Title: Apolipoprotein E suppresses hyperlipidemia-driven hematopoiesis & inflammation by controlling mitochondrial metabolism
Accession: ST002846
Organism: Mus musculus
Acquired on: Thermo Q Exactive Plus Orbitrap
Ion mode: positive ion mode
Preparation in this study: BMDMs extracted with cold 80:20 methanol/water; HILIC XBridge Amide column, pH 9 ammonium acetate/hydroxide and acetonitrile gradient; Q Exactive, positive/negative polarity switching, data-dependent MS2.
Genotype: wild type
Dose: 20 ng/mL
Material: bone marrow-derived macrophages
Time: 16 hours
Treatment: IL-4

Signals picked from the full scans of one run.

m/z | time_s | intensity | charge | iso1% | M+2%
179.0096 | 754 | 1.6e5 | - | - | -
280.1389 | 754 | 1.6e5 | - | - | -
244.0236 | 754 | 1.3e5 | - | - | -
294.8356 | 754 | 1.1e5 | - | - | -
160.9110 | 754 | 9.6e4 | - | - | -
303.9143 | 754 | 8.6e4 | - | - | -
218.9744 | 754 | 7.2e4 | - | - | -
274.9594 | 754 | 6.9e4 | - | - | -
133.0277 | 756 | 8.4e5 | - | - | -
248.0218 | 756 | 3.9e5 | - | - | -
180.0880 | 756 | 1.3e5 | - | - | -
230.9953 | 756 | 1.1e5 | - | - | -
250.0383 | 756 | 1.0e5 | - | - | -
129.0658 | 756 | 8.8e4 | - | - | -
369.9480 | 757 | 4.7e5 | - | - | -
473.9235 | 757 | 2.9e5 | - | - | -
243.1337 | 757 | 2.4e5 | - | - | -
272.0714 | 757 | 2.3e5 | - | - | -
367.9976 | 757 | 1.9e5 | - | - | -
312.1553 | 757 | 1.7e5 | - | - | -
358.1081 | 757 | 1.7e5 | - | - | -
302.0633 | 757 | 1.6e5 | - | - | -
132.0707 | 757 | 1.6e5 | - | - | -
522.2024 | 757 | 1.5e5 | - | - | -
446.9862 | 757 | 1.2e5 | - | - | -
238.0920 | 757 | 9.9e4 | - | - | -
258.1101 | 759 | 1.2e6 | 1 | 9 | -
248.0349 | 759 | 1.1e6 | - | - | -
331.9922 | 759 | 8.1e5 | - | - | -
337.1426 | 759 | 5.1e5 | 1 | 17 | -
543.0288 | 759 | 4.8e5 | - | - | -
565.0098 | 759 | 4.5e5 | - | - | -
308.0909 | 759 | 4.2e5 | - | - | -
211.9304 | 759 | 2.6e5 | - | - | -
212.0037 | 759 | 2.1e5 | - | - | -
266.1053 | 759 | 2.1e5 | - | - | -
314.0563 | 759 | 2.0e5 | - | - | -
184.0732 | 759 | 1.9e5 | - | - | -
400.0929 | 759 | 1.5e5 | - | - | -
375.9555 | 759 | 1.5e5 | - | - | -
